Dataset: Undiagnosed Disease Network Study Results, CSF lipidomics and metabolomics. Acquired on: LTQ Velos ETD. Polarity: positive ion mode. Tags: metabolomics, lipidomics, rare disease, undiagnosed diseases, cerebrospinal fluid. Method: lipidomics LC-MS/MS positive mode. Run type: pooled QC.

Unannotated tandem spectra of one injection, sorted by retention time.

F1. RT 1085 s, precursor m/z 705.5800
Dominant (> 50 %) at m/z 184.0738.
Major (15–50 %) at m/z 185.0774.
Minor (4–15 %) at m/z 186.0781.

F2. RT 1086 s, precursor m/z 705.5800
Dominant (> 50 %) at m/z 184.0619.
Major (15–50 %) at m/z 185.0542.
Minor (4–15 %) at m/z 186.0521 686.6412 687.6744.

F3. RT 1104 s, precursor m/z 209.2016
Dominant (> 50 %) at m/z 149.0431 167.0851 182.1949 191.0911.
Major (15–50 %) at m/z 139.1295 152.1769 153.1357 192.1664.
Minor (4–15 %) at m/z 111.0713 135.1325 151.1098 163.0928 181.1588.
Trace (≤ 4 %) at m/z 109.1382 121.1617 123.1266 133.1677 166.1306 167.9936.

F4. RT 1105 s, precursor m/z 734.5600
Dominant (> 50 %) at m/z 184.0725 685.1617.
Major (15–50 %) at m/z 185.0338.
Minor (4–15 %) at m/z 684.3578.
Trace (≤ 4 %) at m/z 186.0302 239.0033.

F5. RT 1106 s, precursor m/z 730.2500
Dominant (> 50 %) at m/z 681.2175.
Major (15–50 %) at m/z 184.0922.
Minor (4–15 %) at m/z 237.1043.
Trace (≤ 4 %) at m/z 711.6478.

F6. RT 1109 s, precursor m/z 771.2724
Dominant (> 50 %) at m/z 162.9561 184.0739.
Major (15–50 %) at m/z 711.4306.
Minor (4–15 %) at m/z 93.0348 215.0877 234.1729 343.4173 368.1102 385.8475 404.8110 549.4877 550.4880 712.4432.

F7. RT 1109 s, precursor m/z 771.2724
Dominant (> 50 %) at m/z 711.4056 712.4231.
Minor (4–15 %) at m/z 184.1117 587.4138.
Trace (≤ 4 %) at m/z 713.2966 753.4343.

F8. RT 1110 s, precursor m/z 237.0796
Dominant (> 50 %) at m/z 219.1499.
Major (15–50 %) at m/z 177.1960 220.2129.
Minor (4–15 %) at m/z 105.1431 109.1427 138.1783 139.1764 161.1118 167.1377 172.2087 175.2072 191.1911 217.9675.
Trace (≤ 4 %) at m/z 139.9745.

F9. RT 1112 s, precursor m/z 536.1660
Dominant (> 50 %) at m/z 281.0519 299.0623.
Major (15–50 %) at m/z 147.0660 149.0452 341.0186 344.9772 415.0378.
Minor (4–15 %) at m/z 167.0558 221.0849 223.0643 326.9665 359.0296.
Trace (≤ 4 %) at m/z 225.0434 239.0956 355.0703 503.1094.

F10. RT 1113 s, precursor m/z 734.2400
Dominant (> 50 %) at m/z 184.0477 685.1736.
Minor (4–15 %) at m/z 185.0426 237.0847 684.3589.
Trace (≤ 4 %) at m/z 239.0355.

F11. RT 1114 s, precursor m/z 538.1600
Dominant (> 50 %) at m/z 149.0452 281.0519 283.0491 299.0623 301.0599 417.0357.
Major (15–50 %) at m/z 147.0660 151.0420 282.0522 300.0626 343.0166 346.9749.
Minor (4–15 %) at m/z 150.0443 167.0560 221.0849 223.0666 328.9643 341.0195 344.9766 361.0278 415.0367 416.0382.

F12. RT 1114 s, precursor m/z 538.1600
Dominant (> 50 %) at m/z 521.1790.
Major (15–50 %) at m/z 505.1690.
Minor (4–15 %) at m/z 281.0962 283.0642 520.5637.
Trace (≤ 4 %) at m/z 282.0830 504.3625.
